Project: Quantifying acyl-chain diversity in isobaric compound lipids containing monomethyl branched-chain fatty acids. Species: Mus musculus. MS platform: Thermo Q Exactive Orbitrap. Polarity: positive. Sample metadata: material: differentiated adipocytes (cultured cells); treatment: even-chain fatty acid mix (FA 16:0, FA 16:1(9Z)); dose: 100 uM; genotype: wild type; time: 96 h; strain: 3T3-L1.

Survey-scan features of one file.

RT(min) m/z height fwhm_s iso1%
26.12 970.8783 5.5e5 8 -
26.12 1046.9310 3.5e5 5 -
26.14 829.7244 9.1e5 7 49
26.14 605.5404 8.9e5 6 -
26.14 261.1480 4.9e5 19 -
26.14 943.8465 4.8e5 7 -
26.14 984.8949 4.8e5 6 -
26.15 1740.5229 3.6e6 6 103
26.15 897.7296 2.9e6 8 72
26.15 859.7733 1.6e6 8 -
26.16 917.8313 2.1e6 9 -
26.16 877.6889 1.2e6 5 -
26.18 604.5373 3.7e6 10 -
26.18 908.8057 3.0e6 7 91
26.18 870.7913 2.3e6 8 62
26.18 1735.5658 1.0e6 5 123
26.18 219.1987 8.6e5 8 -
26.18 219.4495 4.8e5 7 -
26.19 846.7912 1.7e6 6 32
26.19 546.3992 4.5e5 7 -
26.19 452.3212 3.7e5 37 -
26.21 1714.5067 2.9e6 8 127
26.22 1709.5509 2.3e6 5 106
26.22 561.5232 8.6e5 8 -
26.22 265.2519 3.9e5 9 -
26.24 1683.5362 3.8e6 8 144
26.24 605.5491 1.7e6 8 46
26.24 1072.9472 1.0e6 18 -
26.24 547.5076 9.0e5 9 -
26.24 313.2729 7.7e5 15 -
26.24 1046.9329 5.8e5 5 -
26.25 537.5238 1.3e6 9 -
26.26 871.7131 3.4e6 9 81
26.26 851.6780 1.9e6 9 -
26.26 833.7586 1.8e6 7 -
26.26 212.6949 1.4e6 10 -
26.26 212.9456 7.9e5 9 -
26.31 1657.5217 3.7e6 6 138
26.31 855.8016 2.0e6 12 -
26.32 549.5226 2.6e6 8 35
